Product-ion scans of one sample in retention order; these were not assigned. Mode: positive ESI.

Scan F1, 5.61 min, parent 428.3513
Ion m/z;Int.
57.0711;0.05
164.0714;0.07
185.1165;0.09
187.0740;1.00
243.1368;0.64
243.1649;0.06
299.1989;0.61
355.2435;0.07
355.2645;0.38
411.3287;0.10
411.3770;0.08
411.3967;0.12
428.3526;0.96

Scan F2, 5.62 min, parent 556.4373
Ion m/z;Int.
137.1312;0.03
147.1197;0.08
161.1320;0.07
170.0805;0.05
175.1497;0.08
188.0879;0.07
367.3370;0.12
369.3513;0.73
371.2048;0.03
383.3233;0.10
383.3404;0.07
384.3301;0.34
521.4122;0.03
538.4111;0.04
538.4318;0.23
539.4098;0.04
556.4362;1.00

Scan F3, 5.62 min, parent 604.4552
Ion m/z;Int.
369.3531;1.00
370.3461;0.05
411.3423;0.05
569.4523;0.05
586.4582;0.08
587.4139;0.05
604.4563;0.48

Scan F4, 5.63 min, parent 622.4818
Ion m/z;Int.
104.1117;0.02
184.0707;0.11
277.2175;0.04
280.1171;0.02
313.2730;0.02
369.3495;0.12
439.4090;0.03
510.1751;0.03
510.2087;0.02
566.2571;0.05
587.4627;0.38
604.4662;0.07
605.4752;0.15
620.4963;0.02
622.4747;1.00

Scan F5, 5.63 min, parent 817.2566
Ion m/z;Int.
59.0623;0.15
179.1068;0.24
184.0719;0.48
219.1728;0.49
364.1874;0.08
369.3620;0.13
470.2185;0.21
507.8707;0.10
564.3420;0.10
632.3171;0.19
688.3779;0.17
728.1924;0.06
730.5308;0.98
730.5565;0.58
754.9429;0.09
782.5145;0.09
782.5677;0.17
798.5933;0.35
799.5764;0.58
799.6115;0.39
800.5212;0.68
817.2578;1.00

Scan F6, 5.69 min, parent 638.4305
Ion m/z;Int.
88.1124;0.16
453.1227;0.06
509.1873;0.18
565.2468;0.18
585.4812;0.05
603.4897;0.09
621.3055;1.00
638.4321;0.82

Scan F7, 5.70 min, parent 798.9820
Ion m/z;Int.
149.0226;0.26
167.0309;0.11
184.0735;0.11
261.1472;0.10
279.1624;0.11
293.2094;0.10
369.3670;0.07
391.2837;1.00
411.3092;0.11
429.3719;0.04
465.2879;0.14
469.3759;0.05
605.4781;0.26
703.5216;0.11
763.5635;0.18
763.5934;0.08
763.6224;0.06
780.5251;0.05
780.5754;0.30
781.5991;0.07

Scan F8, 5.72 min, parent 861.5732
Ion m/z;Int.
163.1109;0.13
217.1601;0.11
219.1738;1.00
468.2144;0.22
519.1958;0.26
524.2749;0.49
552.3463;0.25
575.2618;0.39
630.3194;0.12
631.3211;0.78
686.3748;0.10
687.3862;0.38
743.4418;0.27
759.4780;0.12
770.4984;0.40
802.5368;0.11
803.5889;0.10
803.6207;0.11
826.6040;0.11
843.5976;0.13
844.5441;0.23
844.5812;0.23

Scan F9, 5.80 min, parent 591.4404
Ion m/z;Int.
243.2115;0.08
261.2207;0.19
313.2730;0.50
335.2569;0.40
383.3298;1.00
499.4551;0.04
573.4871;0.46
591.4413;0.34

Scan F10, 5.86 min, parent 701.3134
Ion m/z;Int.
120.0905;0.06
184.0713;1.00
291.2137;0.09
311.2382;0.10
339.2897;0.26
340.2922;0.07
368.3338;0.05
369.3472;0.28
370.3523;0.35
383.3219;0.42
385.3466;0.19
666.5060;0.30
666.5261;0.12
683.5208;0.06
684.4753;0.19

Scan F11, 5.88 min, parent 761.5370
Ion m/z;Int.
184.0728;0.26
703.5724;1.00

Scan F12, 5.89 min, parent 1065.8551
Ion m/z;Int.
184.0731;0.14
542.4969;0.06
666.4939;0.12
675.4530;0.04
703.5753;1.00
704.5730;0.11
725.5567;0.67
726.5546;0.09
780.5343;0.09
782.5709;0.05
1047.7125;0.05
1048.7296;0.04
1065.8406;0.96

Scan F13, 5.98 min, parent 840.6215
Ion m/z;Int.
184.0728;0.18
782.5651;1.00
822.5956;0.30

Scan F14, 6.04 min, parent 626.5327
Ion m/z;Int.
243.2080;0.06
261.2214;0.10
313.2718;0.23
335.2579;0.13
369.3514;0.39
573.4840;0.70
591.4942;1.00
609.5006;0.10
626.5314;0.12

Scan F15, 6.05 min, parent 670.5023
Ion m/z;Int.
224.0903;0.05
249.1114;0.04
285.1317;0.06
355.0690;0.03
369.3513;0.78
495.4071;0.04
635.4633;0.03
635.5216;0.05
652.4930;0.06
653.4554;0.19
670.4966;1.00

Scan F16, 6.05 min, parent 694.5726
Ion m/z;Int.
184.0688;0.05
293.2097;0.10
326.1903;0.05
339.2883;0.09
341.3051;0.21
367.2377;0.06
367.3273;0.13
369.3520;0.32
370.3408;0.05
383.3294;0.22
397.3811;0.06
579.5320;1.00
621.3087;0.06
634.4423;0.05
634.4778;0.07
641.5081;0.14
659.5231;0.54
659.5735;0.07
677.3758;0.14
677.4489;0.05
677.5274;0.14
677.5622;0.09

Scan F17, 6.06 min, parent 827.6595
Ion m/z;Int.
184.0725;0.93
185.0770;0.07
341.3062;0.04
369.3507;0.07
536.3680;0.05
627.5329;0.66
792.5965;0.05
809.5866;1.00
810.5579;0.29
810.6201;0.06

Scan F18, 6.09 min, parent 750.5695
Ion m/z;Int.
277.2168;0.04
333.2058;0.03
347.1853;0.06
367.3372;0.06
369.3519;0.25
383.3307;0.70
433.2958;0.03
437.3253;0.03
459.3110;0.03
573.4895;0.05
589.4891;0.12
599.5098;0.04
697.5310;0.18
715.5427;0.33
732.5701;0.08
733.5361;0.50
750.5636;1.00

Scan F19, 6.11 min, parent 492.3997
Ion m/z;Int.
102.1287;0.94
251.0469;0.18
307.1106;0.28
363.1753;0.54
419.2356;0.45
475.2967;1.00
475.3804;0.06
492.3989;0.60

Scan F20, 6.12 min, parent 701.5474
Ion m/z;Int.
339.2892;0.05
340.2906;0.05
369.3477;0.05
370.3585;0.05
383.3289;1.00
521.5129;0.10
551.4046;0.07
666.5228;0.06
683.5444;0.30
684.4748;0.33
701.5443;0.77

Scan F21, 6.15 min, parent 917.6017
Ion m/z;Int.
163.1120;0.02
217.1582;0.03
219.1751;0.14
307.1198;0.03
362.1677;0.03
525.2764;0.02
564.3454;0.11
580.3392;0.02
581.3581;0.02
686.3714;0.02
687.3889;0.02
742.4357;0.02
743.4439;0.07
757.5468;0.02
782.5007;0.02
799.5080;0.29
799.5527;0.02
857.5305;0.02
864.6656;0.06
882.6502;0.03
900.6230;0.02
917.6022;1.00

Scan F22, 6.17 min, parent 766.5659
Ion m/z;Int.
184.0725;0.12
367.3337;0.02
369.3505;0.20
380.2012;0.01
381.1921;0.01
383.3330;0.02
493.3140;0.02
577.5115;0.02
579.4308;0.01
713.5060;0.02
713.5463;0.01
731.5331;0.04
731.5750;0.01
732.5492;0.06
733.5560;0.04
736.5609;0.01
748.5589;0.01
749.5510;0.05
766.5685;1.00

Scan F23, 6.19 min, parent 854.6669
Ion m/z;Int.
184.0726;0.26
343.0224;0.07
355.0725;0.07
357.0686;0.14
358.0662;0.07
373.0993;0.18
374.1047;0.07
447.1202;0.08
448.1221;0.07
467.3723;0.14
521.3484;0.28
577.5120;0.07
605.4769;0.24
671.5093;0.18
759.5788;0.19
777.5672;0.07
782.5703;0.09
795.4839;0.12
796.5792;0.11
819.2021;0.15
819.6282;0.12
836.6121;1.00

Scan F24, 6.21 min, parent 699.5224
Ion m/z;Int.
119.0861;0.15
120.0892;0.04
184.0734;0.04
383.3297;0.19
682.4745;1.00

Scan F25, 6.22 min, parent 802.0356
Ion m/z;Int.
184.0732;0.11
219.1714;0.05
343.1882;0.03
369.3519;0.10
370.3547;0.05
478.3259;0.15
479.3264;0.03
502.3154;0.03
526.3251;0.10
527.3297;0.03
599.4907;0.04
673.4308;0.02
673.9255;0.07
741.5690;0.05
758.5682;0.07
759.5502;0.02
761.4368;0.02
766.5510;0.02
782.5754;0.06
783.5627;0.03
784.5770;0.06
802.0430;1.00

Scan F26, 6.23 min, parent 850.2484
Ion m/z;Int.
223.0638;0.04
266.9989;0.03
281.0521;0.06
297.0834;0.03
299.0605;0.02
341.0189;0.08
355.0688;0.37
371.1005;0.32
415.0345;0.02
429.0907;0.15
445.1194;0.17
503.1027;0.05
519.1304;0.03
577.1274;0.03
815.2097;0.14
850.2501;1.00

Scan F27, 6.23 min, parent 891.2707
Ion m/z;Int.
59.0638;0.17
163.1118;0.22
184.0774;0.21
217.1591;0.14
219.1728;0.73
355.0681;0.13
363.1894;0.31
564.3495;0.27
593.2751;0.17
743.4291;0.28
758.5645;0.13
799.5244;0.73
799.5472;0.20
833.5760;0.62
833.6227;0.13
838.6301;0.59
873.6054;0.34
873.6368;0.36
873.6746;0.27
874.4921;0.20
874.5162;0.17
891.2640;1.00

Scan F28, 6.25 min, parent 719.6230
Ion m/z;Int.
184.0732;1.00
185.0763;0.34
186.0778;0.14
701.5839;0.04

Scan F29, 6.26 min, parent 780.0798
Ion m/z;Int.
184.0731;0.51
185.0762;0.06
597.4852;0.05
721.4763;0.07
758.5672;0.71
759.5711;1.00
760.5745;0.48

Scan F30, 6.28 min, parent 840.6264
Ion m/z;Int.
184.0729;0.15
782.5675;1.00
822.6337;0.08
840.6217;0.34

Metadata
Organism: Rattus norvegicus
This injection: time: 52 weeks of diet; genotype: high capacity runner; material: plasma; feeding state: Fed; treatment: ad libitum feeding; method: reversed phase LC-QTOF
Data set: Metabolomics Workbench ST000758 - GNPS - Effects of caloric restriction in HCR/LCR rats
